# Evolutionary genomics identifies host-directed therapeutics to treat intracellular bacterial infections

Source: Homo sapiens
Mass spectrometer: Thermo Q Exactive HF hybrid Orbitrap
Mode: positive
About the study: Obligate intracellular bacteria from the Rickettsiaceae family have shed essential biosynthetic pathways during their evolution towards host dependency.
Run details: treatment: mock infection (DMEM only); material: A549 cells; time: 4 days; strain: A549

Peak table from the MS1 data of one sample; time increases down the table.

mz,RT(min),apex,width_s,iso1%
1158.060,7.61,6.9e6,4,73
1132.044,7.61,4.5e6,4,78
1153.105,7.61,3.6e6,4,70
686.606,7.61,2.0e6,4,48
742.635,7.61,1.2e6,6,-
879.704,7.61,1.2e6,6,-
666.639,7.62,5.4e6,6,42
264.269,7.62,1.4e6,5,23
791.671,7.62,1.1e6,5,-
313.274,7.62,8.4e6,5,20
649.632,7.62,4.1e6,6,-
852.644,7.62,2.3e6,6,-
836.692,7.62,1.9e6,5,-
792.672,7.62,1.1e6,7,52
915.797,7.63,1.2e6,5,69
619.566,7.63,9.8e5,5,56
236.168,7.63,9.2e5,11,-
648.629,7.65,7.7e6,6,-
1179.120,7.65,2.4e6,4,88
929.813,7.65,1.3e6,5,61
684.650,7.65,1.3e6,4,45
895.698,7.65,1.3e6,7,-
846.719,7.65,1.2e6,4,37
650.636,7.65,9.6e5,6,-
674.608,7.65,5.6e6,4,47
1184.076,7.65,5.0e6,5,88
657.581,7.65,2.2e6,4,53
826.632,7.65,2.0e6,5,50
845.718,7.65,1.3e6,2,-
780.628,7.65,1.2e6,5,68
1431.218,7.65,8.7e5,4,76
579.536,7.65,8.4e5,3,57
614.572,7.66,6.0e6,4,50
607.566,7.66,4.6e6,6,43
624.593,7.66,3.7e6,6,48
1200.071,7.66,1.9e6,4,82
636.593,7.66,1.6e6,4,49
589.556,7.66,1.5e6,6,31
576.536,7.66,8.5e5,3,-
619.529,7.67,3.6e6,5,46
